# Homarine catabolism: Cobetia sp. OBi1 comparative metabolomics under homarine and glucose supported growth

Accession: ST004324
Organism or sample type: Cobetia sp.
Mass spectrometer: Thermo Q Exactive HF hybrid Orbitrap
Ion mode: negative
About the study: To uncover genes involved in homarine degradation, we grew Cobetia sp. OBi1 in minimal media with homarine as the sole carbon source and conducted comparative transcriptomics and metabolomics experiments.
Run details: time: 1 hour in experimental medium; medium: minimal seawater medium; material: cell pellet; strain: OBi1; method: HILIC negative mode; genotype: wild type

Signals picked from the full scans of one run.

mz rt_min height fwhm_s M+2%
138.030 1.35 4.0e4 12 -
120.056 1.37 2.8e5 8 -
130.040 1.37 2.0e5 3 -
105.045 1.37 2.0e5 8 -
121.051 1.37 1.8e5 8 -
171.067 1.37 1.7e5 9 -
157.051 1.37 1.6e5 4 -
118.040 1.37 1.5e5 8 -
131.035 1.37 1.4e5 10 -
159.067 1.37 1.4e5 7 -
146.071 1.37 8.8e4 4 -
93.008 1.37 8.6e4 12 -
449.249 1.37 6.9e4 8 -
89.013 1.37 6.8e4 8 -
685.482 1.37 6.5e4 8 -
61.027 1.37 6.0e4 19 -
321.210 1.39 1.4e5 7 -
801.565 1.39 9.2e4 5 -
285.271 1.39 5.6e4 15 -
227.137 1.39 5.2e4 7 -
309.280 1.40 1.4e5 9 -
439.113 1.40 8.4e4 11 -
61.036 1.40 7.3e4 24 -
317.140 1.40 4.3e4 4 -
749.525 1.40 3.8e4 6 -
297.153 1.42 2.3e5 9 -
137.940 1.42 3.3e4 62 -
61.115 1.43 2.1e5 21 -
742.539 1.43 1.3e5 9 -
754.502 1.43 1.2e5 8 -
327.254 1.43 1.1e5 5 -
645.450 1.43 7.9e4 13 -
686.475 1.43 7.3e4 12 -
447.135 1.43 6.8e4 6 -
269.248 1.43 6.5e4 13 -
241.217 1.45 8.0e4 11 -
693.981 1.45 4.7e4 19 -
158.016 1.45 4.6e4 22 -
159.011 1.45 3.7e4 27 -
427.752 1.47 2.3e5 9 -
702.508 1.47 2.3e5 11 -
214.081 1.47 2.3e5 8 -
440.760 1.47 1.9e5 9 -
447.767 1.47 1.2e5 6 -
297.244 1.47 1.2e5 9 -
301.238 1.47 1.1e5 6 -
165.040 1.47 1.0e5 7 -
687.477 1.47 9.9e4 8 -
700.487 1.47 7.5e4 15 -
227.131 1.47 6.4e4 15 -
856.511 1.47 5.8e4 7 -
61.009 1.47 5.4e4 14 -
134.894 1.47 3.9e4 9 -
277.145 1.47 3.4e4 26 -
868.510 1.48 1.6e5 9 -
241.144 1.48 1.3e5 6 -
842.494 1.48 1.0e5 8 -
299.223 1.48 9.3e4 6 -
239.059 1.48 7.8e4 5 -
313.239 1.48 5.7e4 13 -
594.450 1.48 5.4e4 15 -
309.171 1.48 4.7e4 7 -
686.972 1.48 4.4e4 11 -
101.034 1.48 3.8e4 8 -
61.017 1.50 1.4e5 15 -
197.154 1.50 1.2e5 5 -
271.228 1.50 1.1e5 11 -
241.072 1.52 1.3e5 9 -
269.212 1.52 1.1e5 9 -
255.088 1.52 9.0e4 9 -
95.975 1.52 8.9e4 87 -
225.186 1.52 8.3e4 7 -
213.186 1.52 7.4e4 14 -
371.077 1.52 6.3e4 8 -
93.018 1.52 3.5e4 26 -
243.197 1.52 3.1e4 9 -
185.154 1.54 2.3e5 7 -
401.088 1.54 1.2e5 8 -
671.466 1.54 7.1e4 23 -
201.149 1.54 5.9e4 6 -
105.045 1.55 1.7e5 8 -
131.035 1.55 1.2e5 15 -
149.046 1.55 6.0e4 13 -
209.154 1.55 4.3e4 9 -
229.145 1.55 3.5e4 5 -
685.482 1.55 3.3e4 15 -
125.023 1.55 3.3e4 5 -
162.982 1.57 2.9e5 5 -
163.062 1.57 1.4e5 6 -
186.078 1.57 9.1e4 6 -
213.149 1.57 8.5e4 10 -
118.991 1.57 7.5e4 5 -
212.133 1.57 6.2e4 36 -
183.138 1.57 6.1e4 10 -
125.899 1.57 5.7e4 45 -
68.013 1.59 2.2e5 7 -
121.051 1.59 1.5e5 14 -
187.133 1.59 1.5e5 8 -
253.144 1.59 9.2e4 11 -
84.019 1.59 8.8e4 5 -
